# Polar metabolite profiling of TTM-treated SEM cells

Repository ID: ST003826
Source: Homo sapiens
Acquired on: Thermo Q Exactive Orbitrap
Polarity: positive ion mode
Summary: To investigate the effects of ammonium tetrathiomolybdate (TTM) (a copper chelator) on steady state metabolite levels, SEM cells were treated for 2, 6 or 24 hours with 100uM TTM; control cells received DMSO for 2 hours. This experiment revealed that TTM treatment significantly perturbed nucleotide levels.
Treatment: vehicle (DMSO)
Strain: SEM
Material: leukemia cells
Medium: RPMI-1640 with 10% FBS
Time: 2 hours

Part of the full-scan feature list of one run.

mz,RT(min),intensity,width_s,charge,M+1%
89.617,1.50,1.7e5,15,-,-
712.528,1.50,1.6e5,6,-,-
443.306,1.52,2.9e5,15,-,-
284.197,1.52,2.7e5,85,-,-
179.107,1.52,2.6e5,25,-,-
72.081,1.52,2.5e5,8,-,-
466.177,1.54,2.9e5,15,-,-
541.119,1.56,9.1e5,40,-,-
771.611,1.56,8.3e5,29,-,-
819.643,1.56,7.3e5,48,-,-
811.671,1.56,5.6e5,45,-,-
343.155,1.56,4.9e5,28,-,-
502.042,1.56,4.9e5,20,-,-
388.213,1.56,4.0e5,22,-,-
802.671,1.56,1.9e5,10,-,-
449.351,1.58,9.1e5,17,-,-
352.161,1.58,4.8e5,18,-,-
411.286,1.58,3.9e5,22,-,-
243.183,1.58,3.8e5,23,-,-
743.579,1.58,3.7e5,22,-,-
785.654,1.58,2.6e5,43,-,-
415.213,1.58,2.5e5,8,-,-
446.994,1.58,2.4e5,26,-,-
336.312,1.58,2.3e5,38,-,-
313.322,1.58,1.9e5,8,-,-
253.180,1.59,8.3e5,20,-,-
755.579,1.59,8.1e5,59,-,-
692.560,1.59,6.9e5,30,-,-
676.549,1.59,5.7e5,28,-,-
502.294,1.59,4.4e5,25,-,-
568.342,1.59,3.0e5,24,-,-
843.669,1.59,2.9e5,38,-,-
143.107,1.59,2.4e5,11,-,-
90.290,1.59,2.2e5,7,-,-
463.365,1.59,2.1e5,13,-,-
776.613,1.59,2.1e5,39,-,-
369.239,1.61,4.2e5,13,-,-
123.081,1.61,3.3e5,35,-,-
125.096,1.61,3.2e5,22,-,-
197.118,1.61,2.3e5,25,-,-
